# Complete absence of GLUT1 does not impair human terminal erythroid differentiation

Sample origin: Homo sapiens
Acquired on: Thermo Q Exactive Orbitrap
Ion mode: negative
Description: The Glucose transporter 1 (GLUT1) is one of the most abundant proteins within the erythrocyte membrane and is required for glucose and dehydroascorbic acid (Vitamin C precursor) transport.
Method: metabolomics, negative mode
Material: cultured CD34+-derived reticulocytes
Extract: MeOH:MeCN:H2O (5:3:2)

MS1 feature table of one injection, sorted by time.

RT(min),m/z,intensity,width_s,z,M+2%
2.66,759.5079,9.5e3,3,-,-
2.66,596.3476,9.1e3,1,-,-
2.66,316.7784,8.1e3,10,-,-
2.66,527.2523,7.0e3,5,-,-
2.66,399.2506,7.0e3,3,-,-
2.66,820.5583,1.4e4,18,-,-
2.66,487.4184,9.3e3,4,-,-
2.66,728.5585,9.2e3,4,-,-
2.66,765.5070,8.4e3,2,-,-
2.66,242.1756,7.5e3,4,-,-
2.67,571.5122,6.0e4,2,-,-
2.67,595.3880,4.7e4,14,2,-
2.67,671.4455,3.5e4,11,2,-
2.67,464.2775,2.7e4,5,-,-
2.67,341.2694,2.1e4,3,-,-
2.67,611.3284,1.6e4,9,-,-
2.67,530.1390,1.5e4,3,-,-
2.67,784.5125,1.4e4,17,-,-
2.67,598.3700,1.2e4,7,-,-
2.67,433.2622,1.1e4,2,-,-
2.67,849.4776,1.0e4,7,-,-
2.67,327.1800,1.0e4,9,-,-
2.67,889.4719,1.0e4,3,-,-
2.67,852.4853,1.0e4,4,-,-
2.67,94.9234,9.7e3,9,-,-
2.67,742.5385,9.6e3,3,-,-
2.67,549.3822,9.5e3,9,-,-
2.67,227.1282,9.2e3,7,-,-
2.67,832.5126,8.4e3,3,-,-
2.67,679.4638,7.4e3,7,-,-
2.67,804.5754,6.1e4,22,-,-
2.67,593.3719,5.3e4,22,-,-
2.67,329.2877,5.2e4,22,-,-
2.67,237.0908,4.6e4,23,-,-
2.67,686.9696,3.6e4,10,-,-
2.67,534.3536,3.4e4,21,-,-
2.67,910.4538,3.0e4,11,-,-
2.67,814.5608,2.7e4,16,-,-
2.67,618.4839,2.6e4,13,1,-
2.67,815.5622,2.3e4,3,-,-
2.67,821.5655,2.3e4,11,-,-
2.67,696.4546,2.1e4,10,-,-
2.67,142.9235,2.1e4,15,-,-
2.67,813.5401,2.1e4,14,-,-
2.67,791.5608,1.8e4,10,-,-
2.67,683.4475,1.7e4,4,-,-
2.67,715.6095,1.7e4,7,1,-
2.67,525.3097,1.5e4,8,-,-
2.67,831.5935,1.5e4,18,-,-
2.67,819.5501,1.4e4,9,-,-
2.67,760.5128,1.4e4,9,-,-
2.67,673.4582,1.3e4,4,-,-
2.67,116.0338,1.1e4,21,-,-
2.67,455.2768,1.1e4,4,-,-
2.67,199.1330,1.1e4,6,-,-
2.67,796.5464,1.0e4,7,-,-
2.67,844.6063,1.0e4,4,-,-
2.67,339.2898,9.8e3,2,-,-
2.67,817.5776,9.7e3,3,-,-
2.67,551.3619,9.5e3,12,-,-
2.67,770.5689,9.4e3,13,-,-
2.67,115.0022,8.4e3,10,-,-
2.67,257.1026,8.3e3,9,-,-
2.67,138.8944,8.0e3,7,-,-
2.67,726.5443,7.7e3,4,-,-
2.67,135.9436,6.2e3,4,-,-
2.68,122.0232,1.3e4,24,-,-
2.68,197.0133,1.2e4,7,-,-
2.68,313.1647,1.0e4,6,-,-
2.68,515.2812,8.7e3,3,-,-
2.68,497.0925,8.5e3,1,-,-
2.68,828.5748,7.9e3,13,-,-
2.68,271.1185,6.9e3,9,-,-
2.69,255.0871,6.6e3,3,-,-
2.69,144.9220,6.4e3,2,-,-
2.69,187.0601,6.1e3,3,-,-
2.69,299.2588,4.1e4,3,1,-
2.69,378.3030,1.4e4,12,-,-
2.70,797.5326,1.6e4,3,-,-
2.70,159.1014,9.5e3,5,-,-
2.70,145.0856,7.6e3,3,-,-
2.70,229.1074,6.8e3,1,-,-
2.71,478.2934,2.3e4,5,1,-
2.71,166.0133,1.1e4,14,-,-
2.71,487.2677,8.1e3,4,-,-
2.72,101.9321,9.8e3,7,-,-
2.72,506.2877,9.1e3,3,-,-
2.72,183.1015,8.6e3,5,-,-
2.72,174.8859,7.7e3,3,-,-
2.72,582.8806,7.6e3,2,-,-
2.72,127.0386,5.9e3,3,-,-
2.72,437.3267,2.3e4,2,-,-
2.72,198.0631,1.1e4,14,-,-
2.72,158.1254,1.0e4,13,-,-
2.72,593.3920,9.5e3,10,-,-
2.72,507.1209,9.0e3,6,-,-
2.72,462.1167,8.6e3,8,-,-
2.72,423.2692,8.4e3,3,-,-
2.72,152.0340,7.9e3,7,-,-
2.72,98.9702,6.7e3,3,-,-
2.72,267.1433,6.4e3,2,-,-
2.72,239.0922,5.3e3,3,-,-
2.72,113.0592,5.1e3,4,-,-
2.73,92.9263,1.5e4,24,-,-
2.73,150.0005,1.2e4,11,-,-
2.73,135.0435,1.2e4,35,-,-
2.73,135.0491,8.4e3,9,-,-
2.73,102.0180,7.8e3,6,-,-
2.73,791.5988,6.2e3,3,-,-
2.74,136.8971,4.1e4,3,-,-
2.74,179.9878,7.8e3,4,-,-
2.74,159.9178,7.3e3,8,-,-
2.74,596.1200,7.1e3,5,-,-
2.74,163.0388,6.0e3,4,-,-
2.74,189.0578,6.0e3,6,-,-
2.74,118.0283,5.6e3,4,-,-
2.74,102.9552,5.6e3,2,-,-
2.74,205.1588,5.6e3,3,-,-
2.74,118.8981,3.9e4,2,-,-
2.74,427.2181,2.7e4,2,-,-
2.74,327.2537,9.5e3,3,-,-
2.74,72.9914,8.8e3,8,-,-
2.74,750.5281,6.2e3,2,-,-
2.75,241.0623,7.8e3,5,-,-
2.75,112.0024,6.8e3,3,-,-
2.75,539.3249,5.5e3,2,-,-
2.76,381.3371,1.0e4,3,-,-
2.76,306.2000,9.3e3,2,-,-
2.77,550.3145,2.2e4,5,-,-
2.77,159.0286,7.7e3,3,-,-
2.77,229.1073,7.4e3,3,-,-
2.77,126.9344,7.0e3,4,-,-
2.78,895.5125,5.0e4,2,1,53
2.78,507.1897,4.3e4,3,-,-
2.78,859.5357,3.5e4,3,1,-
2.78,551.1973,1.5e4,10,-,-
2.78,754.5697,1.1e4,5,-,-
2.78,503.2082,1.1e4,3,-,-
2.78,447.2352,1.0e4,4,-,-
2.78,363.3268,8.0e3,2,-,-
2.78,127.0386,7.1e3,3,-,-
2.78,678.4541,7.0e3,3,-,-
2.78,160.9101,6.3e3,2,-,-
2.78,159.9744,6.6e3,3,-,-
2.79,305.2483,3.2e4,2,-,-
2.79,273.1340,8.2e3,10,-,-
2.79,395.2431,1.2e4,3,-,-
2.79,576.3301,9.1e3,4,-,-
2.79,102.3253,6.2e3,6,-,-
2.80,446.2410,5.3e4,4,-,-
2.80,886.5534,1.0e4,7,-,-
2.80,257.1391,8.2e3,3,-,-
2.81,475.3907,8.4e3,2,-,-
2.81,144.9220,8.3e3,5,-,-
2.81,407.3159,1.8e4,2,-,-
2.81,845.4872,1.1e4,4,-,-
2.82,910.4538,4.2e4,7,-,-
2.82,786.5296,3.4e4,5,1,-
2.82,615.3594,2.8e4,7,1,-
2.82,821.6459,2.6e4,5,-,-
2.82,706.5733,2.0e4,5,-,-
2.82,838.5561,2.0e4,7,-,-
2.82,852.4846,1.7e4,4,-,-
2.82,655.4561,1.6e4,4,-,-
2.82,889.4717,1.5e4,8,-,-
2.82,863.5653,1.4e4,5,-,-
2.82,298.1559,1.4e4,10,-,-
2.82,768.5160,1.4e4,10,-,-
2.82,756.5278,1.4e4,7,-,-
2.82,267.1434,1.2e4,7,-,-
2.82,279.1632,1.1e4,7,-,-
2.82,398.2574,1.0e4,4,-,-
2.82,596.3472,9.7e3,7,-,-
2.82,306.1996,9.2e3,5,-,-
2.82,796.5464,8.7e3,11,-,-
2.82,826.5594,8.7e3,4,-,-
2.82,409.2714,8.5e3,5,-,-
2.82,770.5690,8.1e3,3,-,-
2.82,94.9234,7.5e3,7,-,-
2.82,171.0652,6.1e3,5,-,-
2.83,481.3316,5.6e4,2,1,-
2.83,585.1974,4.7e4,4,-,-
2.83,353.1997,2.1e4,10,-,-
2.83,484.2809,2.0e4,4,-,-
2.83,137.9852,2.0e4,7,-,-
2.83,367.2439,1.9e4,4,-,-
2.83,647.3052,1.9e4,5,-,-
2.83,166.8832,1.8e4,5,-,-
2.83,570.3300,1.7e4,10,-,-
2.83,754.5680,1.1e4,4,-,-
2.83,113.0593,6.3e3,3,-,-
2.83,773.5333,6.2e4,4,1,-
2.83,840.5750,3.5e4,5,1,-
2.83,653.4585,2.9e4,5,-,-
2.83,340.2029,2.9e4,4,-,-
2.83,341.2694,2.1e4,2,-,-
2.83,457.2574,1.7e4,8,-,-
2.83,757.5251,1.7e4,3,-,-
2.83,823.6440,1.6e4,8,-,-
2.83,607.2567,1.4e4,4,-,-
